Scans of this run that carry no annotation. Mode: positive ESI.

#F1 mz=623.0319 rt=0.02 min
major [30-100%]: 623.0300	558.0162	540.0057	477.9890. moderate [5-30%]: 541.0052	478.9866	475.9942	457.9836	455.9870	415.9746	413.9763	395.9710	393.9711	351.9576	331.9527	290.9272	289.9413	287.9472. minor [0-5%]: 373.9612	353.9540	352.9428	125.9917.

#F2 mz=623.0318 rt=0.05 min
major [30-100%]: 623.0320	558.0177	540.0068	477.9887. moderate [5-30%]: 541.0109	475.9930	457.9823	455.9863	415.9682	413.9742	395.9613	393.9708	353.9535	351.9582	331.9506	290.9294	289.9406. minor [0-5%]: 478.9905	391.9781	333.9504	291.9420	287.9433.

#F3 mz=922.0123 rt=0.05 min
major [30-100%]: 922.0250. moderate [5-30%]: 789.9942. minor [0-5%]: 519.0583	453.9513	301.1429	281.0075.

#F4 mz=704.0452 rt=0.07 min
major [30-100%]: 644.0147. moderate [5-30%]: 645.0092	644.9592	643.9565	643.8553	642.0074	622.0219	602.0302.

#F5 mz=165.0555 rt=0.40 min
major [30-100%]: 120.0810	103.0545. moderate [5-30%]: 121.0830	104.0564. minor [0-5%]: 135.0951	123.0431	119.0493	102.0395.

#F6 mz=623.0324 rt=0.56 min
major [30-100%]: 623.0295	558.0166	540.0031	477.9863. moderate [5-30%]: 559.0159	541.0071	478.9939	475.9916	457.9782	455.9843	415.9700	413.9792	395.9632	393.9685	373.9641	351.9623	331.9527	289.9415	287.9485	204.9740. minor [0-5%]: 353.9545	349.9650.

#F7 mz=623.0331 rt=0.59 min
major [30-100%]: 623.0316	558.0176	540.0057	477.9901. moderate [5-30%]: 559.0150	541.0084	478.9761	475.9926	457.9874	455.9872	415.9742	413.9763	395.9624	393.9684	373.9645	351.9600	333.9467	331.9525	329.9539	291.9409	289.9424	287.9492.

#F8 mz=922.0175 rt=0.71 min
major [30-100%]: 922.0239. moderate [5-30%]: 790.0183	375.2216	281.0987	280.0940	258.1017	248.1128. minor [0-5%]: 757.3271	496.2614	384.1035.

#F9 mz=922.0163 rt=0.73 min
major [30-100%]: 922.0173. moderate [5-30%]: 580.3217	512.2018	296.0642	280.0974	258.1094	221.0237	220.0730	147.1101	144.0078	104.1091. minor [0-5%]: 715.1625	480.1891	448.0801	363.1302.

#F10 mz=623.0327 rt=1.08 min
major [30-100%]: 623.0314	558.0155	540.0047	477.9893. moderate [5-30%]: 541.0056	478.9807	475.9926	457.9836	455.9863	415.9712	413.9761	393.9700	373.9620	353.9518	351.9594	333.9507	331.9535	290.9278	289.9438	287.9491	269.9352. minor [0-5%]: 204.9720.

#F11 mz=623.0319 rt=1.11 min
major [30-100%]: 623.0316	558.0153	540.0057	477.9878. moderate [5-30%]: 541.0097	478.9838	475.9951	457.9777	455.9894	415.9688	413.9767	393.9703	351.9555	331.9522	289.9450. minor [0-5%]: 559.0140	411.9836	395.9684	353.9557	291.9405	245.9343	204.9757.

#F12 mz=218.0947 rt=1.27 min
major [30-100%]: 144.0812. moderate [5-30%]: 203.0715	148.0777	146.0599	145.0845	145.0664	143.0734	143.0521	133.0550	133.0362	130.0650	111.0293	107.0512. minor [0-5%]: 204.0666	158.1000	155.0625	146.0371	132.0475	122.0696	120.0704	117.0666	110.0624.

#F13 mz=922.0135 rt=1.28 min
major [30-100%]: 922.0122. minor [0-5%]: 755.2902	565.9771	547.2382	501.1350	357.2499	292.1338	228.0261.

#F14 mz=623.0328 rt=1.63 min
major [30-100%]: 623.0311	558.0178	540.0048	477.9893. moderate [5-30%]: 541.0096	478.9874	475.9925	457.9820	455.9843	415.9723	413.9750	393.9696	353.9609	351.9576	333.9500	331.9553	290.9307	289.9409	269.9372. minor [0-5%]: 411.9800	395.9579	373.9647.

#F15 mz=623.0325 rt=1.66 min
major [30-100%]: 623.0317	558.0174	540.0067	477.9888. moderate [5-30%]: 541.0107	478.9881	475.9913	457.9766	455.9874	415.9723	413.9722	395.9671	393.9700	353.9510	351.9584	331.9502	329.9594	291.9349	289.9434	287.9494	269.9385. minor [0-5%]: 559.0157.

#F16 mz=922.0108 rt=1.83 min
major [30-100%]: 922.0163. moderate [5-30%]: 644.0034. minor [0-5%]: 677.8925	482.1147.

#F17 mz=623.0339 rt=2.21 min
major [30-100%]: 623.0328	558.0192	540.0060	477.9912. moderate [5-30%]: 541.0153	475.9934	457.9858	455.9885	415.9679	413.9774	395.9659	393.9697	373.9665	351.9597	331.9539	291.9400	290.9248	289.9406	287.9483	125.9907. minor [0-5%]: 333.9496	247.9377.

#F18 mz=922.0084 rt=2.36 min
major [30-100%]: 922.0171. minor [0-5%]: 678.9272	641.2228	504.7201	444.1760	359.1668	317.1177	314.1628	143.0215.

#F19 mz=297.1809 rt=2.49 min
major [30-100%]: 297.1795	253.1548	235.1474	127.0481. moderate [5-30%]: 265.1145	254.1526	236.1449	235.1121	211.1006	210.0783	193.0975	171.0787	147.1167	139.0841	128.0581	127.0241	116.0726	113.0780	109.1007	109.0398	108.0648	103.0615.

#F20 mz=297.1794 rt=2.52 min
major [30-100%]: 297.1772	253.1513	127.0516. moderate [5-30%]: 295.1575	281.1500	255.1227	254.1547	239.1912	238.1831	236.1006	235.1384	235.1154	225.0797	208.0950	202.0993	196.1393	189.1293	186.0471	171.0778	167.0832	120.0785	109.0401.

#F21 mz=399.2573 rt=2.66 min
major [30-100%]: 215.1404	189.1242	157.0957	132.1017	129.1024. moderate [5-30%]: 355.1863	285.1611	271.1416	256.1219	246.1424	216.1448	214.1210	201.1194	200.1357	173.0907	169.1349	169.0938	157.1334	143.1154	141.1050	132.0721	116.0677.

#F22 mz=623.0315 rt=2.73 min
major [30-100%]: 623.0310	558.0140	540.0060	477.9885. moderate [5-30%]: 541.0092	478.9846	475.9949	457.9832	455.9886	415.9712	413.9763	393.9709	373.9628	351.9579	331.9575	329.9566	290.9277	289.9456	287.9474	269.9361	245.9399. minor [0-5%]: 333.9456.

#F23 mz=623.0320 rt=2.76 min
major [30-100%]: 623.0312	558.0163	540.0073	477.9892. moderate [5-30%]: 541.0023	478.9853	475.9939	457.9880	455.9873	415.9689	413.9797	393.9703	351.9591	331.9539	290.9262	289.9407. minor [0-5%]: 395.9656	391.9791	373.9681	353.9535	352.9449	269.9343.

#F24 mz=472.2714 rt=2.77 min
major [30-100%]: 229.1551	157.0975. moderate [5-30%]: 317.1880	316.1854	316.1583	280.1219	246.1457	244.1257	240.1325	230.1569	227.1373	206.0708	186.0982	185.0953	183.1494	178.0744	173.0926	139.0913	137.0813	129.0991	126.0588	116.0740.

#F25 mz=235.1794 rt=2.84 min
major [30-100%]: 235.1796. moderate [5-30%]: 177.1302	150.1103	149.1069	135.0865	120.0819	110.0801	109.0746. minor [0-5%]: 217.1481	215.0350	214.0778	164.1062	148.0877	147.0721	127.0287	119.0648	110.0621	103.0557.

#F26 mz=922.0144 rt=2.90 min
major [30-100%]: 922.0139. moderate [5-30%]: 790.0074	684.1541	622.0186	549.1428	301.0748	248.0946. minor [0-5%]: 752.1766	722.8068	699.1270	677.9821	627.9977	566.9465	512.1823	501.2092	362.0620	278.0713	226.1417	211.1304.

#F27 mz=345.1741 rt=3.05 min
major [30-100%]: 327.0750	187.1451. moderate [5-30%]: 340.1658	340.1413	284.1638	279.1142	257.1674	232.1419	198.0871	188.1520	185.1590	180.0954	175.1167	169.1392	155.0463	144.0741	133.0982	130.0813	130.0511	129.0966	127.0459	101.0674.

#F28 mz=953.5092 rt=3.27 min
major [30-100%]: 570.2864. moderate [5-30%]: 953.5044	767.3947	684.3795	654.3636	653.3665	625.3837	571.2885	570.1900	384.2137	384.1773	356.2299	327.1624	285.1255	271.1384	188.0959	171.0799	129.0989. minor [0-5%]: 710.3808	571.2070	357.2311	187.1113.

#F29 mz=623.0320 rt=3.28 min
major [30-100%]: 623.0306	558.0156	540.0055	477.9886. moderate [5-30%]: 541.0098	478.9823	475.9937	457.9844	455.9855	416.9583	415.9725	413.9740	393.9684	351.9615	333.9471	331.9554	291.9395	289.9394	287.9455	269.9394. minor [0-5%]: 353.9552	349.9652.

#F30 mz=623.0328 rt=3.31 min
major [30-100%]: 623.0313	558.0150	540.0049	477.9896. moderate [5-30%]: 541.0101	475.9935	457.9877	455.9882	415.9648	413.9741	395.9669	393.9686	353.9544	351.9549	331.9542	291.9391. minor [0-5%]: 478.9796	329.9559	311.9486	290.9276	289.9400	245.9390.

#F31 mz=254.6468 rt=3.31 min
major [30-100%]: 235.1182	227.1123	207.1225	110.0720. moderate [5-30%]: 253.1342	237.0959	235.0829	228.1156	221.1247	211.1446	209.1048	193.1314	181.1136	166.0641	162.1023	157.1321	157.1122	156.0760	139.0882	138.0640	129.1041	120.0834.

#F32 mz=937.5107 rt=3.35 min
major [30-100%]: 554.2922. moderate [5-30%]: 937.5141	694.3945	638.3508	637.3535	556.3214	555.2944	555.2035	453.2288	385.2232	384.2229	368.1648	356.2320	340.1937	301.1490	271.1401	254.1517. minor [0-5%]: 751.4100	751.3748	536.2882	311.1729	225.1498.

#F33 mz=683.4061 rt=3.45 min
major [30-100%]: 499.2856	254.1494	155.0811. moderate [5-30%]: 683.3981	622.0323	500.2912	481.2815	438.2735	386.2038	368.1937	345.2085	340.1991	339.2053	311.1722	255.1519	246.1481	226.1535	226.1285	189.1232	172.1101	157.0962. minor [0-5%]: 501.2885.

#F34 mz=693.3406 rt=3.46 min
major [30-100%]: 693.3367	629.3425. moderate [5-30%]: 631.3519	630.3488	630.3036	516.2563	486.1996	398.1603	334.1412	334.1122	314.1730	279.1415	268.1427	252.1167	240.1393	231.1107	229.1550	187.1128	157.1068	129.1001	120.0857	110.0709.

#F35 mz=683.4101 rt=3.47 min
major [30-100%]: 499.2870	155.0828. moderate [5-30%]: 683.4114	622.0406	570.3412	500.2924	481.2866	438.2684	428.2510	386.2007	368.1971	345.2000	340.1940	339.1991	325.1853	311.1720	255.1503	254.1506	246.1390	226.1534	214.1202	156.0843.

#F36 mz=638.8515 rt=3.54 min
major [30-100%]: 509.3040	410.2299	359.1578	353.2165	311.1722	254.1485	245.1114	229.1558	155.0815. moderate [5-30%]: 481.3106	414.2496	413.2246	354.2161	325.2167	311.1406	283.1782	255.1385	246.1166	226.1532	188.1077	172.1084	120.0793.

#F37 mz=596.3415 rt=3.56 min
major [30-100%]: 552.3160	472.3446	173.0932. moderate [5-30%]: 594.2980	593.3276	578.2874	554.3159	553.3058	473.3446	382.2365	311.1685	272.1555	263.1392	254.1307	229.1571	226.1570	201.1223	186.1054	185.0969	155.0821	129.1019	120.0812.

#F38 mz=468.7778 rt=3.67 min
major [30-100%]: 353.2108	255.1495	254.1510	226.1534	175.1104	155.0825	129.1015. moderate [5-30%]: 428.2487	418.2013	410.2416	382.2330	325.2243	311.1708	283.1778	254.0999	229.1542	212.1033	173.0931	157.0980	127.0890	120.0799	118.0872.

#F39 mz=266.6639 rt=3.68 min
major [30-100%]: 265.0948	254.1616	253.1646	185.1052. moderate [5-30%]: 263.1355	255.1363	249.1120	226.1253	211.1429	209.1067	195.1144	194.1165	183.1455	175.1146	167.1125	157.1095	129.1040	120.0831	114.0554	112.0886	110.0724	98.0599.

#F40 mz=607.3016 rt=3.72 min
major [30-100%]: 607.3026. moderate [5-30%]: 483.2816	482.2906. minor [0-5%]: 566.2130	495.2597	483.1992	482.2340	481.2918	481.2113	461.2377	351.1903	329.1801	298.1232	244.1012	237.1403	229.1572	217.1368	184.0695	169.1245	155.0803	116.0709	114.0607.

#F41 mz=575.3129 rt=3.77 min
major [30-100%]: 575.3139. moderate [5-30%]: 451.3003	450.2975. minor [0-5%]: 452.2979	449.3107	234.1471	233.1411	217.1581	194.1185	126.0238.

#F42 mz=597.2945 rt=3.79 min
major [30-100%]: 597.2985	553.3062	148.0046. moderate [5-30%]: 595.3617	572.2354	555.3109	555.2510	554.3115	554.2315	552.3143	473.2854	472.2812	450.2968	185.1055	155.0824	149.9995	129.1031	127.0320	120.0843. minor [0-5%]: 520.3875	474.3241	209.1303.

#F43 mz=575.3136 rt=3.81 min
major [30-100%]: 575.3156. moderate [5-30%]: 451.3000	450.2992. minor [0-5%]: 452.3131	449.3189	449.2592	434.3010	335.2367	267.1761	234.1377	226.1439	226.1116	215.1403	213.1069	197.1267	185.1344	173.1384	168.1004	157.0676	155.0848	129.1015	126.0194.

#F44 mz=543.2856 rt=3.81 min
major [30-100%]: 543.2840. moderate [5-30%]: 541.2526	484.1913	482.1800	418.2762	412.1854	396.2908	381.1593	380.1526	276.1025	272.1589	267.1375	235.1082	215.1414	213.1690	208.0584	199.1299	197.1273	185.0982	173.1328	155.0835	148.0045.

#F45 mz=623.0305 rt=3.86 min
major [30-100%]: 623.0308	558.0153	540.0051	477.9884. moderate [5-30%]: 541.0062	475.9933	457.9818	455.9874	415.9713	413.9786	393.9709	351.9606	333.9468	331.9525	311.9494	289.9414	287.9461	269.9359. minor [0-5%]: 559.0190	353.9569	329.9552	290.9306.

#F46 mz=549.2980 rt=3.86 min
major [30-100%]: 549.2969. moderate [5-30%]: 534.2406	494.2581	476.2469	425.2818	424.2831	409.2306	217.1582	148.0043. minor [0-5%]: 516.2316	495.2620	477.2652	427.2581	333.2234	229.1614	229.1423	225.1582	215.1367	211.1418	207.1220	155.0829	126.0241.

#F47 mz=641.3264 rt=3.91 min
major [30-100%]: 641.3274. moderate [5-30%]: 542.2516	517.3339	517.3004	516.3129. minor [0-5%]: 544.2694	543.2456	543.2128	542.1677	529.2632	518.3405	518.3007	300.1575	229.1556	217.1429	217.1018	215.1401	185.1561	175.1425	169.1353	136.0660	129.1044.

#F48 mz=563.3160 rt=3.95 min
major [30-100%]: 563.3167. moderate [5-30%]: 561.2795	560.2546	438.2965	229.1566	201.1246	159.1139	129.0998. minor [0-5%]: 560.2081	439.3136	337.2341	252.1814	241.1295	211.1252	195.0995	193.0949	190.0852	187.1578	173.1278	163.1182	156.0822	155.0797.

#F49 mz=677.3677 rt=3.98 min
major [30-100%]: 428.2503	302.1476. moderate [5-30%]: 536.2496	465.2145	462.2625	428.2066	410.2350	382.2411	335.2286	313.1823	311.1706	303.1523	285.1898	254.1528	214.1159	213.1648	205.0921	175.1080	173.0960	155.0814	129.0626	126.0234.

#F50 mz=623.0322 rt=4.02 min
major [30-100%]: 623.0316	558.0167	540.0064	477.9896. moderate [5-30%]: 541.0082	475.9922	457.9802	455.9870	415.9717	413.9775	393.9711	353.9561	351.9592	331.9539	289.9404. minor [0-5%]: 478.9844	373.9626	329.9582	311.9491	291.9399	287.9467	269.9372.

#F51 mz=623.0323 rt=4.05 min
major [30-100%]: 623.0318	558.0147	540.0060	477.9885. moderate [5-30%]: 541.0081	475.9940	457.9820	455.9858	415.9720	413.9760	393.9697	351.9612	331.9534	289.9451. minor [0-5%]: 559.0193	478.9900	395.9644	353.9561	311.9465	290.9290	269.9354	125.9911.

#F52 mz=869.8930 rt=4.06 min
major [30-100%]: 464.2809. moderate [5-30%]: 500.3045	483.2973	482.2944	466.2834	465.2854. minor [0-5%]: 339.2675.

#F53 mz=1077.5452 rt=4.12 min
major [30-100%]: 480.2762	462.2655. moderate [5-30%]: 516.2984	499.2907	498.2878	481.2777	464.2713	463.2671	337.2512. minor [0-5%]: 538.2748	517.3028	500.2810	482.2750	338.2466.

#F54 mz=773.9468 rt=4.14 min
major [30-100%]: 480.2765	462.2656. moderate [5-30%]: 516.2983	499.2896	498.2867	481.2797	464.2678	463.2689	337.2514. minor [0-5%]: 517.3008	500.2899	482.2749	338.2557	319.2412.

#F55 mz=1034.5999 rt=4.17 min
major [30-100%]: 498.2867	480.2763	463.2690	462.2655. moderate [5-30%]: 1031.5931	516.2975	499.2898	482.2784	481.2799	464.2669	337.2509. minor [0-5%]: 1032.5980	517.3012	500.2886	465.2695	338.2548.

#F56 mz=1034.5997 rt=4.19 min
major [30-100%]: 498.2863	480.2758	463.2694	462.2655. moderate [5-30%]: 1031.5920	516.2978	499.2901	482.2767	481.2802	464.2667	337.2504. minor [0-5%]: 1032.5973	517.3026	500.2884	338.2540	319.2421.

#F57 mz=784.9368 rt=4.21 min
major [30-100%]: 538.2797	480.2780	462.2657. moderate [5-30%]: 540.2781	539.2811	521.2746	520.2673	516.3008	499.2939	498.2886	484.2502	482.2790	481.2816	464.2736	463.2668	413.2628	338.2531	337.2503. minor [0-5%]: 517.2969	502.2585	319.2439	208.0627.

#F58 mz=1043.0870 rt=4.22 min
major [30-100%]: 516.2979	498.2867	480.2779	462.2668. moderate [5-30%]: 1031.6096	1014.5972	1013.5911	997.5944	995.5643	574.3332	539.2809	538.2805	521.2717	520.2700	517.3052	500.2809	499.2934	482.2874	481.2784	464.2792	463.2646	337.2467.

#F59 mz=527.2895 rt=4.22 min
major [30-100%]: 462.2720	414.2982	339.2667	337.2600	208.0626. moderate [5-30%]: 520.2853	518.2316	518.1967	502.2657	481.2778	480.2681	464.2790	463.2718	355.2630	321.2520	319.2342	253.1972	241.1920	215.1835	213.1584	185.1384	148.0067.

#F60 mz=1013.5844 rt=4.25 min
major [30-100%]: 522.2856	498.2865	482.2913	480.2762	464.2815	462.2657. moderate [5-30%]: 999.6053	524.2877	523.2881	520.2681	516.2985	504.2747	501.3039	500.3015	499.2880	483.2957	481.2817	466.2776	465.2833	463.2713. minor [0-5%]: 1000.6056	517.3062.

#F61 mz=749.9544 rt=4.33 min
major [30-100%]: 465.2856	464.2814. moderate [5-30%]: 482.2932	466.2829. minor [0-5%]: 500.3047	483.2966	339.2672	208.0647.

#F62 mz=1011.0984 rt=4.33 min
major [30-100%]: 522.2853	482.2919	465.2857	464.2811. moderate [5-30%]: 1000.6089	999.5993	524.2847	523.2903	516.2985	504.2766	500.3034	498.2878	484.2968	483.2958	480.2767	466.2787	462.2648. minor [0-5%]: 1001.6018	502.3027	501.3027	499.2910	463.2687.

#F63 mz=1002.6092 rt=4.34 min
major [30-100%]: 465.2847	464.2815. moderate [5-30%]: 482.2917	466.2827. minor [0-5%]: 500.3023	483.2945	339.2670.

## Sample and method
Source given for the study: animalia
MS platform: maXis
Preparation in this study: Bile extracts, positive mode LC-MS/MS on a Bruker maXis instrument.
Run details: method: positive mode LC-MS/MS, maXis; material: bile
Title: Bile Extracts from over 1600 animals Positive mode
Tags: Bile Acids, Animals, Bile Salts
Accession: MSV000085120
